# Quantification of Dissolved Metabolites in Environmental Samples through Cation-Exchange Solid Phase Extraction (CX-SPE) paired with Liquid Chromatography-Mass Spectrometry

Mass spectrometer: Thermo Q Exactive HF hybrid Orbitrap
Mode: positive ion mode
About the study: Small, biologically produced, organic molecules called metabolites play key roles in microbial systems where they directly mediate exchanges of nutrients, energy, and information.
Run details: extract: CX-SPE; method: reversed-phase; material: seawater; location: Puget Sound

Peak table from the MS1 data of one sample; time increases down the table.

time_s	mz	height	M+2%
377	282.102	1.3e5	-
377	235.076	1.2e5	-
377	361.197	8.2e4	-
377	203.139	9.9e4	-
377	360.191	6.7e4	-
378	219.102	7.4e4	-
378	260.165	1.3e5	-
378	259.097	6.9e4	-
378	149.096	3.2e5	-
378	209.154	1.4e5	-
378	213.999	7.5e4	-
379	188.564	3.7e5	-
379	183.989	7.2e4	-
379	167.107	2.0e5	-
379	216.196	7.7e4	-
380	189.091	2.1e5	-
380	183.989	6.9e4	-
380	225.055	1.3e5	-
380	243.066	1.2e5	-
381	216.160	1.9e5	-
381	175.076	1.5e5	-
381	198.149	3.6e5	-
381	180.138	2.4e5	-
381	195.084	1.0e5	-
381	292.134	6.5e4	-
381	158.154	1.5e5	-
381	195.042	1.1e5	-
381	296.142	1.0e5	-
381	157.123	7.1e4	-
382	200.074	3.6e5	-
382	181.054	2.9e5	-
382	255.159	2.3e5	-
383	147.081	1.1e5	-
383	181.090	1.0e5	-
384	163.076	1.7e5	-
384	111.021	4.3e5	-
384	356.132	2.4e5	-
384	155.994	1.4e5	-
384	177.091	1.7e5	-
384	417.156	6.7e4	-
385	169.977	1.8e5	-
385	202.217	1.3e5	-
385	205.086	1.3e5	-
385	215.070	6.6e4	-
385	173.603	1.1e5	-
385	202.180	8.9e4	-
385	111.541	2.8e5	-
385	222.820	1.5e5	-
385	113.036	1.1e5	-
385	184.819	9.3e4	-
385	283.275	8.6e4	-
385	179.107	6.6e4	-
386	199.030	3.7e5	-
386	102.092	2.0e5	-
386	222.818	1.3e5	-
386	152.036	1.2e5	-
386	162.985	8.5e4	-
386	158.986	7.9e4	-
386	377.178	6.7e4	-
386	247.178	4.5e5	-
386	193.615	3.0e5	-
386	309.149	2.0e5	-
386	157.029	1.7e5	-
386	137.988	1.4e5	-
386	167.999	1.2e5	-
386	178.991	8.1e4	-
386	183.522	2.0e5	-
386	184.821	1.9e5	-
386	181.090	8.6e4	-
386	182.033	7.2e4	-
387	185.024	2.1e5	-
387	167.549	1.9e5	-
387	101.985	1.5e5	-
387	114.039	1.1e5	-
387	103.035	7.0e4	-
387	190.980	3.4e5	-
387	152.995	2.2e5	-
387	194.975	1.5e5	-
387	196.550	7.6e4	-
387	125.071	7.0e4	-
387	193.974	6.6e4	-
387	110.522	4.7e5	-
387	124.041	1.9e5	-
387	153.033	9.9e4	-
387	227.983	8.9e4	-
388	171.035	2.5e5	-
388	192.977	2.0e5	-
388	305.999	1.5e5	-
388	181.090	1.1e5	-
388	195.994	1.0e5	-
388	169.068	7.3e4	-
388	194.118	1.9e5	-
388	158.981	1.5e5	-
388	226.086	1.3e5	-
388	104.532	7.4e4	-
388	215.090	1.7e5	-
388	171.138	7.0e4	-
389	153.128	1.0e5	-
389	251.071	1.8e5	-
389	201.131	1.1e5	-
389	234.170	6.7e4	-
389	356.186	2.0e5	-
389	102.092	1.7e5	-
389	151.076	1.3e5	-
389	169.122	1.1e5	-
390	254.081	1.5e5	-
390	232.097	7.5e4	-
390	253.086	1.1e5	-
390	191.107	7.2e4	-
391	189.091	3.1e5	-
391	271.097	1.6e5	-
391	161.096	7.4e4	-
391	183.989	7.3e4	-
391	163.076	3.3e5	-
391	165.091	1.6e5	-
392	188.564	3.6e5	-
392	273.058	1.0e5	-
393	254.118	1.2e5	-
393	300.196	1.1e5	-
393	211.076	1.1e5	-
393	205.007	9.3e4	-
393	209.100	9.9e4	-
393	102.041	7.0e4	-
393	223.017	7.6e4	-
394	362.218	7.5e4	-
394	102.028	7.2e4	-
394	204.102	8.5e4	-
395	438.084	1.0e5	-
395	330.264	1.9e5	-
395	382.057	6.8e4	-
395	227.107	1.7e5	-
395	210.205	1.0e5	-
395	243.160	6.9e4	-
396	159.081	3.5e5	-
396	197.154	8.6e4	-
396	230.085	4.5e5	-
396	196.059	2.1e5	-
396	244.170	7.7e4	-
397	229.144	1.3e5	-
397	193.123	9.7e4	-
397	110.519	8.6e4	-
398	175.076	1.6e5	-
398	102.041	8.3e4	-
398	193.068	2.3e5	-
398	183.989	7.1e4	-
398	188.564	3.6e5	-
398	180.138	2.1e5	-
399	173.165	2.2e5	-
399	178.123	9.7e4	-
400	253.086	1.4e5	-
400	205.086	1.0e5	-
400	176.107	3.2e5	-
400	209.100	2.1e5	-
400	202.180	7.5e4	-
401	305.207	1.1e5	-
402	188.564	3.7e5	-
402	188.107	4.5e5	-
402	195.533	2.3e5	-
402	158.154	3.9e5	-
402	234.113	1.6e5	-
402	274.090	1.3e5	-
403	183.989	7.2e4	-
403	163.112	3.5e5	-
404	102.092	1.7e5	-
404	231.102	7.7e4	-
404	135.117	6.9e4	-
404	282.132	1.1e5	-
404	188.564	3.8e5	-
404	153.128	1.4e5	-
404	171.138	1.3e5	-
405	222.092	1.3e5	-
405	186.019	6.8e4	-
406	200.107	1.2e5	-
406	180.102	7.2e4	-
406	188.071	2.0e5	-
406	219.138	1.2e5	-
406	192.138	1.1e5	-
408	190.123	9.6e4	-
408	253.090	1.2e5	-
408	102.041	8.0e4	-
408	254.175	6.8e4	-
408	188.564	3.8e5	-
408	270.116	1.3e5	-
408	298.148	1.2e5	-
408	249.206	8.5e4	-
408	94.547	7.3e4	-
409	243.102	6.9e4	-
410	187.127	2.8e5	-
410	189.091	1.4e5	-
411	135.097	1.6e5	-
411	195.118	1.3e5	-
411	134.090	3.7e5	-
411	102.041	7.6e4	-
412	394.202	1.0e5	-
412	191.107	1.2e5	-
412	226.200	7.5e4	-
412	135.097	1.9e5	-
412	301.179	1.6e5	-
413	196.059	3.7e5	-
413	133.084	2.0e5	-
413	233.202	1.4e5	-
413	211.596	1.1e5	-
413	216.573	8.2e4	-
413	150.085	7.1e4	-
413	209.582	6.9e4	-
413	230.085	3.2e5	-
413	230.096	1.2e5	-
413	302.186	1.2e5	-
413	250.609	1.1e5	-
413	299.160	8.3e4	-
414	219.138	1.1e5	-
414	230.154	8.5e4	-
414	102.027	8.4e4	-
414	209.100	4.5e5	-
415	284.186	1.7e5	-
415	110.521	1.1e5	-
415	201.187	9.0e4	-
415	312.196	7.9e4	-
415	188.564	4.2e5	-
415	105.034	9.7e4	-
416	221.163	1.5e5	-
416	259.133	1.4e5	-
416	200.178	9.8e4	-
416	227.128	1.4e5	-
416	226.180	1.1e5	-
417	205.086	1.2e5	-
417	188.564	3.8e5	-
417	175.076	2.6e5	-
417	221.154	6.7e4	-
417	257.175	8.6e4	-
418	246.170	1.2e5	-
419	102.028	8.9e4	-
420	163.112	3.3e5	-
420	302.139	7.4e4	-
420	300.196	7.0e4	-
421	188.107	1.3e5	-
421	246.243	8.2e4	-
421	188.564	3.5e5	-
422	205.123	1.2e5	-
422	105.034	1.0e5	-
423	284.186	3.8e5	-
423	189.091	2.3e5	-
423	180.068	8.8e4	-
423	438.084	3.7e5	11
423	209.100	1.5e5	-
423	155.107	1.4e5	-
423	202.123	7.5e4	-
423	231.102	7.0e4	-
424	191.107	2.3e5	-
424	230.096	1.5e5	-
424	157.122	1.4e5	-
424	109.102	1.4e5	-
424	280.147	8.0e4	-
424	219.102	1.3e5	-
424	241.141	1.1e5	-
424	209.582	1.0e5	-
424	284.961	8.1e4	-
424	299.160	6.8e4	-
425	229.068	1.5e5	-
425	286.958	8.2e4	-
425	297.151	6.8e4	-
425	299.092	1.1e5	-
426	411.090	2.0e5	-
426	195.138	7.8e4	-
426	233.111	2.1e5	-
426	102.027	8.3e4	-
426	284.128	6.7e4	-
426	361.144	8.4e4	-
427	414.192	7.1e4	-
427	219.138	7.2e4	-
428	188.107	4.5e5	-
429	201.149	1.1e5	-
430	178.123	1.7e5	-
430	352.068	6.8e4	-
430	171.048	6.5e4	-
430	278.118	1.5e5	-
431	203.107	2.5e5	-
431	218.152	7.1e4	-
431	186.092	1.3e5	-
431	199.566	1.2e5	-
431	201.560	8.2e4	-
431	241.086	3.4e5	-
431	226.144	1.0e5	-
431	188.543	7.7e4	-
432	336.160	2.8e5	-
432	190.123	9.3e4	-
432	211.079	2.1e5	-
432	337.144	1.8e5	-
432	235.076	6.7e4	-
433	217.144	3.8e5	-
433	212.165	3.5e5	-
433	230.175	2.5e5	-
433	169.076	2.5e5	-
433	189.589	2.1e5	-
433	199.133	2.0e5	-
433	153.128	1.8e5	-
433	227.070	1.3e5	-
433	135.117	1.0e5	-
433	228.106	9.6e4	-
433	249.091	9.2e4	-
433	296.117	9.1e4	-
433	209.060	3.6e5	-
434	102.028	1.1e5	-
434	440.153	9.4e4	-
434	405.116	7.8e4	-
434	215.107	3.4e5	-
434	183.138	1.1e5	-
434	102.041	9.4e4	-
434	518.096	9.2e4	-
434	439.122	3.1e5	-
434	456.148	1.8e5	-
434	256.046	1.8e5	-
434	421.111	1.7e5	-
434	235.097	1.1e5	-
435	188.564	3.9e5	-
435	271.079	1.2e5	-
435	309.112	8.3e4	-
436	102.092	1.8e5	-
436	204.139	8.1e4	-
436	364.191	1.8e5	-
436	186.557	1.0e5	-
436	220.079	1.5e5	-
437	207.084	3.2e5	-
437	260.114	1.6e5	-
437	225.095	7.6e4	-
437	123.551	7.3e4	-
437	210.092	4.2e5	-
437	188.564	3.7e5	-
437	320.165	1.4e5	-
437	244.134	8.1e4	-
438	140.021	4.2e5	-
438	181.122	1.4e5	-
439	140.015	7.3e4	-
439	257.027	1.5e5	-
439	239.016	7.1e4	-
439	223.064	2.3e5	-
439	181.041	9.9e4	-
440	312.196	1.4e5	-
440	227.107	1.6e5	-
440	139.112	1.6e5	-
440	272.165	6.5e4	-
440	157.122	1.4e5	-
441	188.564	3.7e5	-
441	106.029	9.8e4	-
441	177.091	2.0e5	-
441	243.159	6.8e4	-
441	215.557	9.7e4	-
442	269.081	1.2e5	-
442	151.148	1.0e5	-
442	251.071	1.7e5	-
442	188.564	4.3e5	-
442	376.155	1.1e5	-
443	102.092	2.0e5	-
443	229.086	1.6e5	-
443	223.115	1.8e5	-
443	123.117	6.6e4	-
443	183.138	1.1e5	-
444	125.082	8.5e4	-
445	278.910	8.4e4	-
445	169.009	8.2e4	-
446	277.155	1.2e5	-
446	111.537	8.7e4	-
446	219.102	2.1e5	-
447	237.095	8.3e4	-
447	156.984	4.0e5	-
447	183.989	7.0e4	-
448	249.113	1.2e5	-
448	102.027	8.7e4	-
448	223.097	2.2e5	16
448	350.175	2.0e5	-
448	232.170	1.4e5	-
448	183.079	1.2e5	-
448	231.077	1.0e5	-
448	190.050	7.1e4	-
448	192.565	6.9e4	-
448	422.197	9.7e4	-
448	353.153	7.2e4	-
449	192.062	1.3e5	-
449	165.068	1.2e5	-
449	94.547	8.5e4	-
449	295.275	1.1e5	-
449	216.160	7.3e4	-
449	162.565	6.9e4	-
449	283.097	6.7e4	-
449	197.167	2.6e5	-
449	181.068	8.2e4	-
449	195.458	8.1e4	-
450	259.178	4.4e5	-
450	199.615	1.7e5	-
450	142.034	1.5e5	-
450	271.079	9.6e4	-
450	237.196	9.5e4	-
450	321.149	9.4e4	-
450	132.531	7.3e4	-
450	102.533	4.4e5	-
450	179.102	3.8e5	-
450	181.048	9.2e4	-
450	125.038	2.0e5	-
450	95.044	1.5e5	-
450	123.545	1.0e5	-
